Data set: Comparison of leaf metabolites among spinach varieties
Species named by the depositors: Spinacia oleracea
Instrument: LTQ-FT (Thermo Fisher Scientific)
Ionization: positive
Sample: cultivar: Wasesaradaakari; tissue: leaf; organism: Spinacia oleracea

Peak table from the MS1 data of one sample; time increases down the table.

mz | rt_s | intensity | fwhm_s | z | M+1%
553.261 | 2981 | 9.1e3 | 58 | 3 | 80
391.286 | 2981 | 8.1e3 | 12 | - | -
189.018 | 2981 | 6.2e3 | 50 | - | -
615.388 | 2981 | 5.4e3 | 24 | - | -
280.248 | 2981 | 5.0e3 | 25 | - | -
599.393 | 2981 | 3.2e3 | 17 | - | -
633.415 | 2983 | 2.0e4 | 27 | - | -
1232.791 | 2983 | 8.1e3 | 114 | - | -
188.021 | 2983 | 4.2e3 | 16 | - | -
540.930 | 2983 | 3.6e3 | 17 | - | -
617.420 | 2985 | 1.8e4 | 16 | - | -
756.523 | 2987 | 9.8e3 | 87 | - | -
570.325 | 2987 | 8.4e3 | 33 | - | -
378.280 | 2987 | 5.1e3 | 8 | - | -
796.522 | 2987 | 4.8e3 | 21 | - | -
1102.730 | 2987 | 4.5e3 | 12 | - | -
583.414 | 2989 | 3.0e4 | 15 | 1 | 44
780.518 | 2989 | 5.2e3 | 20 | - | -
380.042 | 2989 | 3.6e3 | 19 | - | -
188.021 | 2993 | 3.1e3 | 12 | - | -
834.540 | 2995 | 1.7e4 | 70 | 1 | 59
266.232 | 2995 | 1.4e4 | 12 | - | -
1099.702 | 2995 | 7.5e3 | 29 | - | -
470.357 | 2995 | 5.4e3 | 29 | - | -
377.042 | 2997 | 4.1e4 | 6 | - | -
188.019 | 2997 | 1.0e4 | 41 | - | -
394.327 | 2997 | 8.2e3 | 16 | - | -
810.879 | 2997 | 6.1e3 | 79 | 2 | 76
570.827 | 2999 | 6.5e3 | 23 | - | -
729.526 | 2999 | 4.3e3 | 12 | - | -
1098.699 | 3001 | 9.8e3 | 43 | - | -
779.569 | 3001 | 6.6e3 | 14 | - | -
304.644 | 3001 | 4.0e3 | 14 | - | -
236.180 | 3001 | 3.3e3 | 37 | - | -
490.425 | 3003 | 3.1e4 | 45 | 1 | 34
796.594 | 3003 | 2.0e4 | 43 | - | -
605.250 | 3003 | 7.0e3 | 12 | - | -
189.017 | 3003 | 5.3e3 | 23 | - | -
644.591 | 3005 | 9.1e3 | 37 | - | -
769.486 | 3005 | 7.9e3 | 25 | - | -
600.412 | 3005 | 5.9e3 | 21 | - | -
490.414 | 3005 | 3.3e3 | 16 | - | -
1200.765 | 3007 | 2.8e4 | 169 | 1 | 62
617.513 | 3007 | 1.1e4 | 41 | - | -
1114.728 | 3007 | 8.1e3 | 27 | - | -
688.491 | 3007 | 8.1e3 | 25 | - | -
394.331 | 3007 | 7.8e3 | 17 | - | -
714.567 | 3007 | 7.6e3 | 25 | - | -
1286.167 | 3007 | 6.8e3 | 21 | - | -
610.211 | 3007 | 2.7e3 | 10 | - | -
726.360 | 3009 | 3.7e4 | 166 | 1 | 38
732.562 | 3009 | 3.5e4 | 23 | 1 | 34
1214.781 | 3009 | 1.9e4 | 157 | 1 | 65
235.165 | 3009 | 1.8e4 | 18 | - | -
797.597 | 3009 | 1.1e4 | 37 | - | -
482.405 | 3009 | 8.3e3 | 12 | - | -
743.541 | 3009 | 6.9e3 | 25 | - | -
1140.593 | 3009 | 4.1e3 | 12 | - | -
377.041 | 3011 | 4.9e4 | 16 | - | -
379.038 | 3011 | 3.9e4 | 76 | - | -
607.265 | 3011 | 2.9e4 | 151 | - | -
618.429 | 3011 | 2.3e4 | 10 | - | -
1218.776 | 3011 | 2.1e4 | 173 | 1 | 89
391.284 | 3011 | 1.9e4 | 27 | - | -
376.031 | 3011 | 1.9e4 | 20 | - | -
266.232 | 3011 | 1.7e4 | 66 | - | -
1105.668 | 3011 | 1.6e4 | 58 | 1 | 79
609.264 | 3011 | 1.5e4 | 41 | 1 | 44
249.181 | 3011 | 1.1e4 | 52 | - | -
352.244 | 3011 | 1.0e4 | 53 | - | -
1160.735 | 3011 | 7.7e3 | 34 | - | -
783.590 | 3011 | 6.8e3 | 46 | - | -
716.583 | 3011 | 6.4e3 | 24 | - | -
619.436 | 3012 | 4.6e4 | 12 | 1 | 54
601.425 | 3012 | 1.9e4 | 12 | 1 | 47
617.419 | 3012 | 1.9e4 | 16 | - | -
117.590 | 3012 | 4.0e3 | 16 | - | -
394.316 | 3016 | 6.6e3 | 16 | - | -
377.041 | 3018 | 4.9e4 | 16 | - | -
424.363 | 3018 | 1.0e4 | 8 | - | -
235.179 | 3020 | 3.2e4 | 120 | - | -
1120.729 | 3020 | 1.5e4 | 127 | - | -
235.177 | 3022 | 1.6e4 | 47 | - | -
382.029 | 3026 | 1.4e4 | 8 | - | -
249.206 | 3026 | 5.8e3 | 18 | - | -
784.590 | 3026 | 5.1e3 | 30 | - | -
756.584 | 3028 | 5.1e3 | 26 | - | -
188.021 | 3028 | 4.2e3 | 22 | - | -
117.590 | 3028 | 3.1e3 | 10 | - | -
616.501 | 3030 | 1.8e4 | 32 | - | -
615.484 | 3030 | 4.4e3 | 24 | - | -
1202.770 | 3032 | 8.1e3 | 22 | - | -
1115.731 | 3032 | 4.7e3 | 22 | - | -
236.184 | 3034 | 5.2e4 | 22 | - | -
726.479 | 3034 | 2.4e4 | 24 | 1 | 39
235.165 | 3034 | 1.7e4 | 74 | - | -
408.253 | 3034 | 7.5e3 | 12 | - | -
615.498 | 3038 | 3.2e4 | 36 | - | -
815.508 | 3038 | 1.6e4 | 32 | - | -
304.641 | 3038 | 9.2e3 | 59 | - | -
